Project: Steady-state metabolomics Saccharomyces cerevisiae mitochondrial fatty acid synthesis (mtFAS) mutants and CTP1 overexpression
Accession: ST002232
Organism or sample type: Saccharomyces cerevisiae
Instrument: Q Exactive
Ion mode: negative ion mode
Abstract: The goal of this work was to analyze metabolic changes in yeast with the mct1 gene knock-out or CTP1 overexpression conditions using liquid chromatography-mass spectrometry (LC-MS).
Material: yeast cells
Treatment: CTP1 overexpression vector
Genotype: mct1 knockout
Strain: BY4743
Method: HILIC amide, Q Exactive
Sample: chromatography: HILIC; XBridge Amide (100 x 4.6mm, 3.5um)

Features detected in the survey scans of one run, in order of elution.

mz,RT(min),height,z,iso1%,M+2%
442.341,2.00,4.2e6,-,-,-
365.164,2.00,4.1e6,-,-,-
301.265,2.00,3.8e6,-,-,-
107.045,2.01,2.2e7,-,-,-
172.063,2.01,2.1e7,-,-,-
144.057,2.01,1.4e7,1,8,21
116.026,2.01,1.3e7,-,-,-
225.089,2.01,1.3e7,1,12,-
210.079,2.01,1.1e7,-,-,-
183.068,2.01,1.1e7,-,-,-
146.036,2.01,1.1e7,-,-,-
196.063,2.01,9.5e6,-,-,-
155.037,2.01,9.2e6,-,-,-
173.047,2.01,8.9e6,-,-,-
237.089,2.01,8.7e6,-,-,-
136.052,2.01,8.7e6,-,-,-
156.057,2.01,8.5e6,-,-,-
185.083,2.01,8.1e6,-,-,-
169.052,2.01,8.1e6,-,-,-
119.025,2.01,7.7e6,-,-,-
211.074,2.01,7.6e6,-,-,-
161.047,2.01,7.0e6,-,-,-
182.047,2.01,7.0e6,-,-,-
212.094,2.01,6.8e6,-,-,-
170.047,2.01,6.6e6,-,-,-
158.047,2.01,6.4e6,-,-,-
202.073,2.01,5.9e6,-,-,-
147.031,2.01,5.5e6,-,-,-
115.030,2.01,5.3e6,-,-,-
110.036,2.01,5.3e6,-,-,-
82.030,2.01,5.3e6,-,-,-
159.031,2.01,5.2e6,-,-,-
214.074,2.01,5.0e6,-,-,-
216.089,2.01,4.8e6,-,-,-
200.058,2.01,4.7e6,-,-,-
224.094,2.01,4.6e6,-,-,-
199.074,2.01,4.6e6,-,-,-
174.079,2.01,4.6e6,-,-,-
181.052,2.01,4.3e6,-,-,-
266.116,2.01,4.2e6,-,-,-
264.100,2.01,4.2e6,-,-,-
228.089,2.01,4.1e6,-,-,-
195.068,2.01,3.8e6,-,-,-
164.047,2.01,3.8e6,-,-,-
185.047,2.01,3.7e6,-,-,-
89.007,2.01,9.1e6,-,-,-
629.169,2.02,9.4e6,1,29,-
213.067,2.02,4.3e6,-,-,-
184.044,2.03,2.1e7,-,-,-
299.026,2.03,2.1e7,-,-,-
169.124,2.03,1.9e7,1,11,-
275.079,2.03,7.3e6,-,-,-
228.034,2.03,6.6e6,-,-,-
291.044,2.03,5.9e6,-,-,-
489.213,2.03,5.3e6,1,32,-
241.181,2.03,4.7e6,-,-,-
209.155,2.03,4.4e6,-,-,-
121.030,2.03,4.3e6,-,-,-
300.025,2.03,3.8e6,-,-,-
150.056,2.03,3.8e6,-,-,-
301.023,2.03,3.5e6,-,-,-
509.288,2.03,4.5e6,1,42,-
168.103,2.03,3.5e6,-,-,-
78.919,2.03,3.5e6,-,-,-
427.322,2.04,2.1e7,1,39,5
481.257,2.04,9.0e6,1,24,-
415.025,2.04,6.4e6,-,-,-
579.086,2.04,5.5e6,-,-,-
80.917,2.04,4.7e6,-,-,-
316.103,2.04,4.1e6,-,-,-
311.223,2.04,4.0e6,1,20,-
513.182,2.04,3.9e6,-,-,-
136.052,2.04,6.3e6,-,-,-
479.160,2.05,2.0e7,1,26,-
243.196,2.05,1.0e7,-,-,-
431.258,2.05,4.9e6,1,22,-
582.270,2.05,4.3e6,1,34,-
643.435,2.05,3.9e6,1,47,21
557.312,2.05,3.8e6,1,30,-
277.123,2.05,3.8e6,-,-,-
165.056,2.05,3.7e6,-,-,-
316.257,2.05,3.5e6,-,-,-
252.100,2.06,6.1e6,-,-,-
223.074,2.06,4.2e6,-,-,-
715.512,2.06,3.7e6,1,42,-
180.842,2.06,9.9e6,-,-,-
178.844,2.06,9.6e6,-,-,-
134.895,2.06,7.4e6,-,-,-
315.254,2.07,1.9e7,-,-,-
433.307,2.07,7.8e6,1,28,-
285.207,2.07,6.7e6,-,-,-
213.150,2.07,4.9e6,-,-,-
90.010,2.07,1.4e7,-,-,-
92.026,2.07,1.1e7,-,-,-
108.021,2.07,4.2e6,-,-,-
450.263,2.08,7.9e6,1,22,-
443.316,2.08,4.2e6,1,30,-
235.088,2.08,3.7e6,-,-,-
174.056,2.08,1.9e7,1,9,-
807.503,2.08,1.8e7,1,45,12
